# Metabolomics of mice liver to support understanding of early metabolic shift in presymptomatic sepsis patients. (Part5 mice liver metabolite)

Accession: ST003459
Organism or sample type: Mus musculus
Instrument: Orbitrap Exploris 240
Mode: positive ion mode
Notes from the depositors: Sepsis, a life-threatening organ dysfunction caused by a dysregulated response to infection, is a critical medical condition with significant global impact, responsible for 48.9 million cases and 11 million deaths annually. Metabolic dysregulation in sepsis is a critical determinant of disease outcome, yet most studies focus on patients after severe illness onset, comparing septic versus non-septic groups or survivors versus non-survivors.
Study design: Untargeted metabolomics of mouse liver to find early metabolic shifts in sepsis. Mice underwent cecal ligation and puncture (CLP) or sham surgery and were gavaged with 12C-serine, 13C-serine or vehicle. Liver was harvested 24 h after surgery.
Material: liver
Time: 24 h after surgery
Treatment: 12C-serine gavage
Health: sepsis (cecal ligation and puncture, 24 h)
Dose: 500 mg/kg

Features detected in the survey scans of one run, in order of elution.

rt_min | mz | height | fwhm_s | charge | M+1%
5.33 | 136.014 | 1.9e5 | 3 | - | -
5.33 | 154.038 | 1.4e5 | 3 | - | -
5.33 | 364.031 | 1.2e5 | 3 | - | -
5.33 | 329.120 | 1.1e5 | 3 | - | -
5.33 | 115.039 | 1.0e5 | 4 | - | -
5.33 | 316.125 | 8.8e4 | 3 | - | -
5.34 | 122.096 | 8.7e4 | 8 | - | -
5.35 | 201.123 | 7.7e4 | 4 | - | -
5.37 | 80.049 | 6.7e5 | 9 | - | -
5.38 | 250.144 | 2.9e5 | 6 | 1 | 12
5.38 | 172.097 | 1.1e5 | 4 | - | -
5.38 | 101.060 | 1.1e5 | 26 | - | -
5.38 | 220.146 | 8.2e4 | 3 | - | -
5.38 | 591.655 | 7.9e4 | 3 | 3 | 100
5.38 | 190.107 | 5.6e4 | 4 | - | -
5.39 | 230.139 | 1.8e5 | 2 | - | -
5.39 | 276.108 | 1.6e5 | 9 | 1 | 12
5.39 | 150.055 | 1.0e5 | 3 | - | -
5.39 | 332.171 | 6.2e4 | 6 | - | -
5.41 | 407.229 | 6.4e4 | 4 | - | -
5.43 | 76.039 | 2.4e5 | 3 | - | -
5.43 | 146.081 | 2.2e5 | 4 | - | -
5.43 | 144.066 | 2.1e5 | 4 | - | -
5.43 | 267.134 | 1.1e5 | 3 | - | -
5.44 | 298.115 | 8.9e4 | 4 | - | -
5.44 | 167.082 | 6.8e4 | 3 | - | -
5.45 | 334.186 | 7.2e5 | 3 | 1 | 19
5.45 | 252.109 | 6.9e5 | 4 | 1 | 9
5.45 | 164.074 | 2.6e5 | 3 | - | -
5.45 | 136.062 | 1.7e5 | 9 | - | -
5.45 | 114.066 | 8.3e4 | 21 | - | -
5.45 | 314.850 | 6.7e4 | 26 | - | -
5.46 | 144.138 | 1.1e5 | 3 | - | -
5.46 | 138.128 | 5.9e4 | 8 | - | -
5.49 | 239.149 | 2.6e5 | 4 | - | -
5.49 | 256.175 | 1.7e5 | 3 | - | -
5.50 | 117.959 | 7.5e5 | 7 | - | -
5.50 | 267.097 | 2.6e5 | 3 | - | -
5.50 | 138.092 | 9.4e4 | 4 | - | -
5.50 | 120.044 | 8.1e4 | 3 | - | -
5.50 | 355.198 | 5.7e4 | 3 | - | -
5.51 | 80.049 | 6.7e5 | 3 | - | -
5.51 | 746.435 | 5.3e5 | 3 | 1 | 31
5.51 | 484.756 | 2.9e5 | 3 | - | -
5.51 | 291.064 | 1.4e5 | 3 | - | -
5.51 | 136.081 | 1.3e5 | 3 | - | -
5.51 | 170.160 | 8.7e4 | 3 | - | -
5.51 | 272.066 | 7.2e4 | 3 | - | -
5.51 | 108.086 | 6.2e4 | 3 | - | -
5.51 | 98.099 | 6.0e4 | 3 | - | -
5.52 | 401.185 | 6.3e5 | 3 | - | -
5.52 | 156.104 | 5.6e5 | 3 | - | -
5.52 | 573.306 | 5.0e5 | 3 | - | -
5.52 | 126.118 | 4.9e5 | 3 | - | -
5.52 | 137.087 | 4.8e5 | 3 | - | -
5.52 | 664.172 | 4.0e5 | 3 | 1 | 28
5.52 | 347.266 | 3.8e5 | 3 | - | -
5.52 | 175.134 | 2.8e5 | 3 | - | -
5.52 | 596.295 | 2.4e5 | 3 | - | -
5.52 | 823.344 | 2.0e5 | 2 | - | -
5.52 | 109.092 | 1.9e5 | 3 | - | -
5.52 | 416.227 | 1.5e5 | 3 | - | -
5.52 | 423.167 | 1.5e5 | 3 | - | -
5.52 | 446.182 | 1.4e5 | 3 | - | -
5.52 | 595.288 | 1.3e5 | 3 | - | -
5.52 | 129.128 | 1.2e5 | 3 | - | -
5.52 | 195.112 | 1.1e5 | 3 | - | -
5.52 | 273.054 | 1.0e5 | 3 | - | -
5.52 | 391.996 | 9.2e4 | 4 | - | -
5.52 | 403.186 | 8.3e4 | 3 | - | -
5.52 | 258.089 | 8.1e4 | 3 | - | -
5.52 | 113.087 | 8.0e4 | 3 | - | -
5.52 | 315.064 | 7.5e4 | 3 | - | -
5.52 | 155.097 | 7.5e4 | 3 | - | -
5.52 | 340.221 | 6.5e4 | 3 | - | -
5.53 | 567.877 | 4.6e5 | 3 | 2 | 72
5.53 | 359.240 | 2.7e5 | 3 | - | -
5.53 | 221.095 | 2.7e5 | 3 | - | -
5.53 | 172.124 | 1.2e5 | 3 | - | -
5.53 | 296.043 | 7.6e4 | 5 | - | -
5.53 | 569.097 | 6.8e4 | 3 | - | -
5.53 | 218.101 | 6.7e4 | 3 | - | -
5.54 | 322.187 | 4.7e5 | 3 | - | -
5.54 | 100.076 | 2.2e5 | 19 | - | -
5.54 | 378.920 | 1.4e5 | 3 | - | -
5.54 | 317.113 | 9.3e4 | 3 | - | -
5.55 | 209.102 | 4.5e5 | 3 | 1 | 9
5.55 | 334.186 | 4.5e5 | 3 | 1 | 16
5.55 | 233.150 | 1.4e5 | 3 | - | -
5.55 | 231.084 | 1.1e5 | 3 | - | -
5.55 | 163.096 | 1.1e5 | 4 | - | -
5.55 | 191.091 | 6.9e4 | 3 | - | -
5.57 | 188.068 | 4.0e5 | 3 | - | -
5.57 | 149.060 | 2.9e5 | 3 | - | -
5.57 | 266.011 | 2.5e5 | 3 | - | -
5.57 | 131.049 | 1.8e5 | 3 | - | -
5.57 | 188.092 | 1.2e5 | 3 | - | -
5.58 | 208.133 | 2.9e5 | 5 | 1 | 13
5.58 | 272.106 | 2.2e5 | 2 | - | -
5.58 | 184.170 | 8.5e4 | 3 | - | -
